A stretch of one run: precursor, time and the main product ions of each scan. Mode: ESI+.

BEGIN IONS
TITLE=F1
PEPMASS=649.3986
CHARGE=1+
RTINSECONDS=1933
184.0726 20
331.1078 3
369.0864 8
387.1699 5
425.1496 42
443.2334 2
481.2114 100
537.2739 83
593.3337 7
END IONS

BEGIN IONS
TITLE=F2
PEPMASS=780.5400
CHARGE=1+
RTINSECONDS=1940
184.0217 100
185.0322 22
186.0242 8
529.3742 4
530.4025 2
547.3747 19
548.4011 11
593.4376 6
622.4269 4
638.4882 2
639.5459 5
762.6230 6
END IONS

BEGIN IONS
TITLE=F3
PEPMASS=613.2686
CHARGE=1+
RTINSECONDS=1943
239.2142 48
327.3977 4
340.0068 17
557.3976 3
594.7656 2
596.1989 100
596.8381 2
END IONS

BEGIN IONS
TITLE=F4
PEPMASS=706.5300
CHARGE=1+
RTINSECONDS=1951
184.0035 100
184.9848 18
186.0331 8
339.9565 34
349.3101 21
524.0726 7
538.1608 8
552.1605 8
566.1094 9
580.1906 9
594.2463 9
608.2269 8
622.2515 7
650.3827 20
END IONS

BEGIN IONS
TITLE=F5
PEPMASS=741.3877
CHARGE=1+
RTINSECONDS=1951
95.0854 5
146.9815 2
155.0099 18
184.0726 100
185.0764 16
186.0765 4
211.0358 8
617.4537 4
END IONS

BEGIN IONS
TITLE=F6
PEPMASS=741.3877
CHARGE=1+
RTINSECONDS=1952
184.0102 77
184.9678 20
265.2285 13
377.2526 18
378.3571 24
600.5359 40
604.6697 13
605.6643 26
617.5645 81
685.5197 13
706.4626 15
722.5266 21
723.6559 93
724.4339 100
END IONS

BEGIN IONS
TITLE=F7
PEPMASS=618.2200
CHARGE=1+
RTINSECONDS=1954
265.1858 7
277.2688 7
279.2256 9
280.1544 14
339.3197 8
341.2724 33
342.2298 9
558.5041 7
561.5029 11
562.3892 72
582.3096 11
599.4966 23
600.4424 52
601.3205 100
END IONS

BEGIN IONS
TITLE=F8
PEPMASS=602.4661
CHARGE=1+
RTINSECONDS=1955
263.2605 3
265.1980 4
313.2273 8
314.2558 6
319.2366 4
341.3357 4
345.2312 4
515.3459 5
546.3880 12
567.4461 3
570.4916 100
584.3126 16
585.3285 9
593.4100 5
END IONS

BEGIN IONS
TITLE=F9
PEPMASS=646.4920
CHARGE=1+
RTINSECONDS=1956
132.0418 9
184.0216 4
191.1544 2
337.2541 5
353.0605 5
535.3328 12
590.4149 5
591.3705 100
600.5131 5
611.4241 4
627.6110 2
628.5320 14
629.5018 7
637.6473 3
END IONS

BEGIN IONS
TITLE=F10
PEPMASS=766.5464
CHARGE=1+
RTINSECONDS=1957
184.0004 100
184.8933 4
364.2262 2
375.2478 2
377.2761 3
403.2578 9
406.3181 4
581.5607 6
625.5248 49
668.5823 4
679.4564 3
706.5751 4
748.5185 18
749.5302 11
END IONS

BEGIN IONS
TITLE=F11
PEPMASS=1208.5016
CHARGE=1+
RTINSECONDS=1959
731.4977 37
783.5774 30
837.4984 55
893.5475 100
899.7224 33
903.8796 29
949.6198 43
984.6287 22
1005.6583 33
1134.8569 30
1135.7694 24
1173.7505 45
1189.7672 39
1190.9298 98
END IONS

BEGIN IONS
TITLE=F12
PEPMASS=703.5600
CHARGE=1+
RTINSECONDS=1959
184.0093 100
184.9966 28
185.9833 11
685.6641 19
END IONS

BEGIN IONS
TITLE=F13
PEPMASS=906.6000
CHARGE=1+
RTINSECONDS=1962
282.9633 25
355.0828 14
607.6045 14
646.6367 100
707.6726 29
721.8221 13
819.5620 21
820.5958 22
821.6461 15
847.5917 17
870.4009 14
877.7003 30
888.6021 87
889.6969 100
END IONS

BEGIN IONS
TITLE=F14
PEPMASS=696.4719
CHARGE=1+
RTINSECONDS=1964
184.0725 28
185.0771 8
186.0773 4
250.2523 17
262.2517 100
280.2606 6
305.9554 3
311.2937 3
383.7310 4
516.4703 7
518.4971 6
584.3193 8
635.0333 3
640.3781 5
END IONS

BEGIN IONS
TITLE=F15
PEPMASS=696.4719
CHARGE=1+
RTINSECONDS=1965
183.9637 2
262.2615 4
504.4410 4
516.4497 68
518.5020 8
534.4794 28
584.3029 2
639.3655 3
640.3709 23
648.4142 4
678.6274 11
679.4261 100
680.0527 4
END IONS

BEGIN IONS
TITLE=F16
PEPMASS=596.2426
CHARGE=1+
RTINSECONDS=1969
221.2105 4
227.1198 9
239.1785 100
270.3210 3
311.2429 8
337.2944 3
339.9789 60
400.4449 3
539.3892 9
540.3746 16
552.4881 3
577.4675 5
578.3500 14
579.3806 13
END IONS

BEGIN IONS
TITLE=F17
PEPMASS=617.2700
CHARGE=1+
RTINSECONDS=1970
239.1819 11
240.2541 11
241.2154 16
341.3403 6
342.0660 7
343.0037 4
561.3309 4
598.6300 3
600.1301 100
600.8389 2
END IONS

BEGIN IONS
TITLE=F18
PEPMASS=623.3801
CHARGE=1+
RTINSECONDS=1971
149.0954 2
363.1702 7
399.1339 10
439.2013 4
455.1961 68
493.2481 2
511.2589 100
567.3211 36
623.3821 5
END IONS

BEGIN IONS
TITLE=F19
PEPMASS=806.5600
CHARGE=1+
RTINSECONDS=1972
184.0317 100
185.0099 17
185.9825 5
605.6031 6
606.5764 11
607.5817 44
621.5616 10
665.5459 3
788.6213 16
END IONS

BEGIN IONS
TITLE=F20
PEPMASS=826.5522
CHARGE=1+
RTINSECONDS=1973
95.0852 5
102.0545 7
119.0851 4
120.9655 3
124.0363 3
146.9810 4
184.0725 100
185.0764 4
203.1787 4
222.0129 16
341.3032 28
605.5461 6
627.5317 18
643.4664 9
END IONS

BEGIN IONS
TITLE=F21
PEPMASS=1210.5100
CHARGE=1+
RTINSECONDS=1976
264.2967 41
366.2143 50
683.6509 46
690.4534 60
844.7257 74
845.6396 100
913.7145 37
1025.5292 47
1103.9263 50
1153.7642 45
1158.0369 65
1176.0143 65
1192.7545 80
1193.7029 61
END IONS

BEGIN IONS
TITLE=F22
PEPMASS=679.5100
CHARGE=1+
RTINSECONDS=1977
183.9932 55
185.0034 12
417.1810 2
473.2776 2
567.3242 12
623.3812 100
661.4336 5
END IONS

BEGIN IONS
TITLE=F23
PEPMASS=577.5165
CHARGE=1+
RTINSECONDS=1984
135.0228 4
149.0591 4
237.1555 6
239.1719 27
247.2056 11
265.2155 50
321.2581 15
341.2529 4
465.2354 8
503.4825 9
521.3242 100
522.0981 4
541.2857 4
559.4600 6
END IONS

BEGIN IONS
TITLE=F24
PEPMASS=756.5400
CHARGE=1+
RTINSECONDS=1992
184.0173 100
184.9914 27
186.0337 11
255.2300 4
615.5431 3
697.5585 4
738.4730 5
739.4362 2
END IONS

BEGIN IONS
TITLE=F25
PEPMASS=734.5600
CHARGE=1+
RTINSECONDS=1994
184.0313 100
185.0388 6
185.9837 2
482.3533 3
496.3489 18
549.5050 9
593.5884 4
673.4847 2
675.5445 2
678.4750 4
716.5648 96
717.5828 4
734.5699 4
END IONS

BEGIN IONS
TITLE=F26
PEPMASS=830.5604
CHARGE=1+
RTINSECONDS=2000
184.0021 100
185.0020 3
241.1036 5
427.2679 3
565.3417 6
594.4591 6
605.4108 25
613.4575 6
631.5686 36
645.5703 47
771.6439 6
784.5657 3
811.8320 5
812.6382 14
END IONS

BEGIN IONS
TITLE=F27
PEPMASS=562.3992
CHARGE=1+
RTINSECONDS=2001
263.2100 4
270.2264 14
280.2954 10
288.2433 5
291.2277 10
298.2573 63
390.4065 6
408.4842 21
506.3663 12
507.2867 4
534.5283 3
544.4395 100
545.3755 11
553.8617 3
END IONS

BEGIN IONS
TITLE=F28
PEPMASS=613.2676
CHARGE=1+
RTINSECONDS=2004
239.1460 40
339.9775 17
594.8926 3
596.1913 100
END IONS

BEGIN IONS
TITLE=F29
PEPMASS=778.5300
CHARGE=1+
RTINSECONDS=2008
184.0327 100
184.8314 4
392.3500 3
579.6353 7
593.5834 12
595.5964 2
637.5753 3
718.5012 7
719.5024 14
760.6225 5
END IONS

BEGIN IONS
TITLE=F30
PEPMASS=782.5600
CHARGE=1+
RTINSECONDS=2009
184.0145 100
185.0178 14
185.9908 4
599.5755 2
628.5988 4
641.5069 10
695.4136 3
723.4883 10
764.5758 13
765.5119 3
END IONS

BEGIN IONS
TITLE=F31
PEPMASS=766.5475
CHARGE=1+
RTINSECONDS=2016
183.9817 100
184.8780 5
364.2047 4
375.2239 6
403.2350 12
406.2914 4
581.5472 4
625.4932 56
668.5812 3
679.4657 51
706.5581 5
707.4473 5
748.5338 15
749.5283 11
END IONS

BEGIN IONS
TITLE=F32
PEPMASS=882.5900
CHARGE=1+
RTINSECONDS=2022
184.0083 100
184.9950 24
186.0508 7
282.9537 7
556.5856 4
558.5954 6
571.4599 3
600.5998 4
621.6030 4
622.5793 27
697.5365 4
795.5837 9
864.5905 20
865.3154 5
END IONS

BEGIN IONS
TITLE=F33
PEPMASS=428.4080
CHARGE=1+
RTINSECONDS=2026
185.1242 58
186.0621 2
244.2421 3
269.2302 2
270.2436 100
271.1612 4
299.1546 2
341.0123 2
355.0918 3
410.3735 7
END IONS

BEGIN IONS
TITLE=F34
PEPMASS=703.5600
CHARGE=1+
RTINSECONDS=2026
184.0209 100
184.9993 22
186.0445 8
685.6552 15
END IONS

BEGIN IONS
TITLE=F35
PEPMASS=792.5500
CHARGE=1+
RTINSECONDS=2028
184.0156 41
401.2338 2
605.5882 13
606.6170 19
607.5756 100
608.2126 3
651.5466 6
774.5303 5
END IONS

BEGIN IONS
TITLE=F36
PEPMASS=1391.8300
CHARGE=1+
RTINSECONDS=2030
532.2877 100
678.6090 28
684.4414 77
686.5825 86
745.8171 74
794.7716 61
883.8373 64
900.7983 71
1247.7904 81
END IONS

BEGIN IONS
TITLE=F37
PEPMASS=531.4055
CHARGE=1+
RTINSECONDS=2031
111.0873 8
125.0824 2
167.1113 4
185.1713 4
273.1594 42
291.1729 33
345.2004 100
390.3547 3
475.3047 8
512.7210 3
513.4308 59
END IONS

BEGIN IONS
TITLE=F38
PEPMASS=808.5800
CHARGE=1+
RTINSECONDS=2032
183.9906 100
184.9566 5
482.3412 20
537.3749 11
621.4363 13
623.5004 7
648.4294 6
649.4456 24
650.4384 42
666.4976 10
667.5892 8
678.4913 9
749.5413 5
790.5922 76
END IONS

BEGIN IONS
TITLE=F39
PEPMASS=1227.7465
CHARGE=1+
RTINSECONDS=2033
753.5024 17
844.6779 39
862.6594 17
900.7292 38
986.5772 24
1006.6315 63
1008.5460 18
1024.7773 51
1042.6124 42
1064.6998 23
1065.8793 18
1154.7584 17
1164.9231 33
1209.7198 100
END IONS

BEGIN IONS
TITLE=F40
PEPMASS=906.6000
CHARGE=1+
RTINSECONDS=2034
512.7576 13
607.7963 13
645.5827 18
646.5682 100
721.7114 15
771.6671 12
819.6205 19
847.6271 13
848.6036 16
862.4123 17
872.9802 40
888.7803 100
889.8163 24
897.1274 22
END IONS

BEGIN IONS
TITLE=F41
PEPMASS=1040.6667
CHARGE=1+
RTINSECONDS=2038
518.6304 4
536.5190 22
698.6115 3
860.6727 10
878.5555 7
1022.6627 100
END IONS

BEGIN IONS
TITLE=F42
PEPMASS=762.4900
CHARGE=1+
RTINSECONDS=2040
184.0247 13
577.5578 17
621.4918 100
622.2825 4
744.5839 2
END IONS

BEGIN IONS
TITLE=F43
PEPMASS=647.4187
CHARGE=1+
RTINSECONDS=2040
479.2332 11
535.2952 75
591.3577 100
647.4205 65
END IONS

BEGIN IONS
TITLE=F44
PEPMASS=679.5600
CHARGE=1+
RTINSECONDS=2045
184.0726 100
185.0763 24
186.0769 7
493.2480 6
495.2643 2
511.2571 3
549.3101 16
567.3218 4
605.3731 12
661.4341 2
END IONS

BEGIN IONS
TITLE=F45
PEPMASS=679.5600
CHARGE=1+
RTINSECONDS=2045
184.0117 65
184.9866 18
186.0851 6
567.3289 8
595.4010 17
605.4024 9
607.4803 7
623.3896 55
661.4570 100
662.4337 2
END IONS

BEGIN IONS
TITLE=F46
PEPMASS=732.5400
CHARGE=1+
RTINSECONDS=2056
184.0152 100
185.0095 24
185.9870 10
END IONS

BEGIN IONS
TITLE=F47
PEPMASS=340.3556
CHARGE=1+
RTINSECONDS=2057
81.0955 7
121.1006 8
135.1473 10
149.1916 9
247.1951 15
248.1781 8
265.2968 27
266.2884 10
283.3053 13
284.1611 18
304.2918 53
305.2798 12
322.2923 100
323.3657 30
END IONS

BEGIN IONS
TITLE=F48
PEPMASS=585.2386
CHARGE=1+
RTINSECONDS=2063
211.1587 35
269.1965 4
297.1673 5
298.2437 5
299.1889 3
339.9995 15
473.2980 6
511.3979 3
528.4165 5
529.3592 62
549.3218 7
566.3954 7
567.5991 39
568.2434 100
END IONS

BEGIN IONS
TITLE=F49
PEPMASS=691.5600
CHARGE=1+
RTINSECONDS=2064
184.0725 100
185.0762 28
186.0770 11
END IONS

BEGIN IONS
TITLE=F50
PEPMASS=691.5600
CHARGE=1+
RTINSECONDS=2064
184.0135 100
184.9934 34
186.0052 14
635.4069 3
673.5629 21
END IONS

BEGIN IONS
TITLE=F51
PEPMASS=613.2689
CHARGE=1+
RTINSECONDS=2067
239.1794 43
327.3515 4
339.9779 17
557.3728 6
594.7112 2
596.1823 100
END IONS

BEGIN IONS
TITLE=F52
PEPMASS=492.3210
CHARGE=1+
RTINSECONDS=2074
254.2487 2
288.3615 7
380.2539 3
418.4723 2
419.3405 3
422.3656 3
435.3394 18
436.2940 41
437.2305 2
456.3606 2
473.5687 5
474.4365 52
475.3065 100
483.5300 6
END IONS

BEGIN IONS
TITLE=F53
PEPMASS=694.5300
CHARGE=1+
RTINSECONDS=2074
184.0727 100
185.0763 28
186.0770 13
END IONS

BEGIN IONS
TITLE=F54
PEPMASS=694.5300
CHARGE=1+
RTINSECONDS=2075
183.9961 100
184.9980 30
185.9921 14
336.1810 10
337.2477 10
359.2312 4
570.4746 4
638.3967 9
676.4744 5
END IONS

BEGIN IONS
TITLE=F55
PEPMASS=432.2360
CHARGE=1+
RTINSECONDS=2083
312.3220 31
313.3562 4
319.0845 6
320.9238 31
322.0059 5
322.9040 21
343.0785 4
344.0810 18
375.2247 12
376.2716 17
396.3919 7
413.3488 13
414.2363 50
415.2243 100
END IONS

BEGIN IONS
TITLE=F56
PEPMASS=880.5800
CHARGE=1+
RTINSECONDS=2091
184.0130 100
556.6048 34
579.6002 13
605.6814 8
621.5647 22
681.6018 19
695.6830 7
697.5262 16
793.6137 36
806.6520 7
820.6141 14
821.5349 70
862.6259 35
863.6526 15
END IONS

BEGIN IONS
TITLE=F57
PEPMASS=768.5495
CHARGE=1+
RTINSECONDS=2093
183.9926 100
405.3044 2
625.6766 3
626.6494 4
627.5598 64
628.5780 5
645.5464 3
709.5828 11
750.5472 9
751.5685 2
END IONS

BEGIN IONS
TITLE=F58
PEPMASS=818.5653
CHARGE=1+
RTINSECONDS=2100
184.0175 100
522.3947 3
523.3614 4
619.6678 5
633.6111 80
635.4197 2
759.4514 11
800.6272 4
END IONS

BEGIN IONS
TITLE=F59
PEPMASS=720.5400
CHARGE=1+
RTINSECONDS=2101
184.0130 100
185.0025 22
185.9938 8
359.2451 5
362.2172 16
596.5184 2
702.5195 9
720.5361 3
END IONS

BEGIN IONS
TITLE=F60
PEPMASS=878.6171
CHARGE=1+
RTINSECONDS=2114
518.5026 2
536.5696 28
554.5353 5
577.5716 10
578.5959 3
579.5803 12
605.5767 8
695.5474 8
698.6777 3
819.5411 35
820.7025 3
860.6284 100
861.6135 6
878.6217 3
END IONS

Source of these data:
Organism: Homo sapiens
MS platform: LTQ Orbitrap Velos
Preparation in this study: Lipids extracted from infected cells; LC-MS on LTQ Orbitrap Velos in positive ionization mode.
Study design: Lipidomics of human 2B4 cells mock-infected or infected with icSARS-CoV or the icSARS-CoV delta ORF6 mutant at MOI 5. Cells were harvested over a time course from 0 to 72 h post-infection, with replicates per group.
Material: cells
Strain: 2B4
Time: 24 h post-infection
Treatment: mock infection
Dose: MOI 5
Method: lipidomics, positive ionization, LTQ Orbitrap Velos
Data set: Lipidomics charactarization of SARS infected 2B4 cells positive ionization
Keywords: proteomics
